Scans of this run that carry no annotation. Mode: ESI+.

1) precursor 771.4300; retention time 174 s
m/z: 126.090, 171.113, 189.122, 228.132, 245.156, 257.161, 260.164, 285.151, 317.181, 356.189, 374.201, 398.238, 413.214, 544.304, 555.316, 583.309, 601.331, 771.437
I: 51, 17, 20, 24, 15, 16, 28, 18, 20, 21, 36, 24, 16, 16, 16, 16, 22, 100

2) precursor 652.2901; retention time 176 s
m/z: 129.103, 136.073, 143.080, 155.081, 186.125, 187.107, 231.133, 235.101, 268.166, 347.121, 357.173, 381.176, 401.196, 434.162, 468.204, 581.251, 582.249, 652.289
I: 17, 16, 16, 16, 15, 15, 19, 16, 14, 15, 21, 15, 15, 16, 18, 38, 19, 100

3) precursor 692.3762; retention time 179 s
m/z: 129.103, 141.101, 169.096, 170.100, 195.076, 213.086, 240.133, 241.081, 259.092, 275.205, 311.169, 337.186, 342.128, 343.133, 360.140, 413.165, 471.329, 479.259
I: 29, 44, 89, 20, 26, 45, 100, 38, 29, 19, 26, 25, 100, 21, 32, 50, 22, 26

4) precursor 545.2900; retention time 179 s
m/z: 129.103, 155.080, 156.076, 159.091, 173.090, 174.088, 184.071, 185.091, 202.081, 213.083, 216.138, 233.153, 241.076, 272.158, 273.168, 297.154, 298.138, 315.168
I: 31, 20, 25, 17, 21, 31, 18, 18, 26, 19, 18, 17, 17, 100, 21, 18, 18, 25

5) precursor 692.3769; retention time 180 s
m/z: 129.101, 141.100, 169.096, 170.098, 195.075, 213.086, 240.133, 241.081, 241.135, 259.093, 311.169, 337.186, 342.129, 360.139, 408.222, 413.164, 471.330, 479.259
I: 14, 36, 64, 18, 23, 36, 81, 38, 16, 22, 15, 14, 100, 27, 24, 32, 18, 23

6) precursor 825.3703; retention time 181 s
m/z: 216.095, 273.118, 369.149, 404.190, 438.166, 456.182, 477.229, 489.209, 490.205, 528.219, 534.246, 546.228, 573.261, 591.276, 592.275, 621.263, 690.277, 825.371
I: 16, 22, 16, 15, 10, 19, 21, 14, 12, 12, 18, 13, 13, 32, 12, 11, 12, 100

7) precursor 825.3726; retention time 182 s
m/z: 216.089, 235.106, 241.083, 259.101, 301.144, 312.128, 349.149, 358.173, 369.156, 376.181, 450.198, 477.235, 573.263, 591.269, 603.253, 807.368, 823.429, 825.376
I: 23, 24, 24, 35, 24, 23, 22, 25, 29, 30, 22, 22, 23, 37, 21, 25, 24, 100

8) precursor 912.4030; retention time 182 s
m/z: 129.101, 259.102, 273.122, 304.127, 360.150, 477.234, 501.202, 516.234, 534.249, 537.248, 591.271, 615.230, 633.252, 633.264, 690.284, 738.333, 894.387, 912.401
I: 18, 37, 23, 18, 17, 27, 18, 17, 18, 19, 35, 18, 18, 17, 17, 25, 20, 100

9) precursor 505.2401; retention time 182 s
m/z: 129.101, 147.077, 155.082, 156.075, 169.094, 173.127, 177.101, 187.107, 197.128, 212.136, 215.136, 223.110, 242.153, 259.157, 315.139, 320.159, 321.163, 470.264
I: 31, 20, 41, 19, 19, 19, 19, 20, 20, 19, 18, 19, 18, 19, 24, 100, 20, 17

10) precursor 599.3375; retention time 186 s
m/z: 110.072, 120.082, 129.100, 130.047, 136.077, 157.132, 169.096, 185.126, 187.108, 209.092, 213.159, 229.118, 244.125, 258.143, 284.194, 298.138, 413.240, 466.230
I: 32, 23, 30, 27, 28, 34, 29, 35, 100, 47, 24, 44, 44, 23, 54, 26, 39, 26

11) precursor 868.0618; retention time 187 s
m/z: 129.102, 183.150, 185.091, 189.123, 199.108, 213.087, 227.103, 242.150, 244.092, 326.173, 454.229, 460.203, 461.206, 843.421, 843.888, 844.406, 866.348, 868.060
I: 40, 17, 57, 17, 19, 55, 42, 18, 26, 47, 19, 100, 20, 36, 19, 21, 45, 50

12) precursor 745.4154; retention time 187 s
m/z: 187.112, 197.131, 225.121, 240.131, 243.131, 253.166, 254.163, 322.179, 342.128, 364.203, 382.205, 399.240, 424.230, 486.269, 498.302, 617.351, 742.375, 745.418
I: 5, 4, 5, 13, 6, 11, 6, 4, 6, 4, 6, 4, 4, 4, 4, 5, 4, 100

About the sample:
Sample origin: Mus musculus
MS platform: maXis
Preparation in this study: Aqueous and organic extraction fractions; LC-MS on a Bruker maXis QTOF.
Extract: aqueous
Title: Mouse dataset
Keywords: Mouse
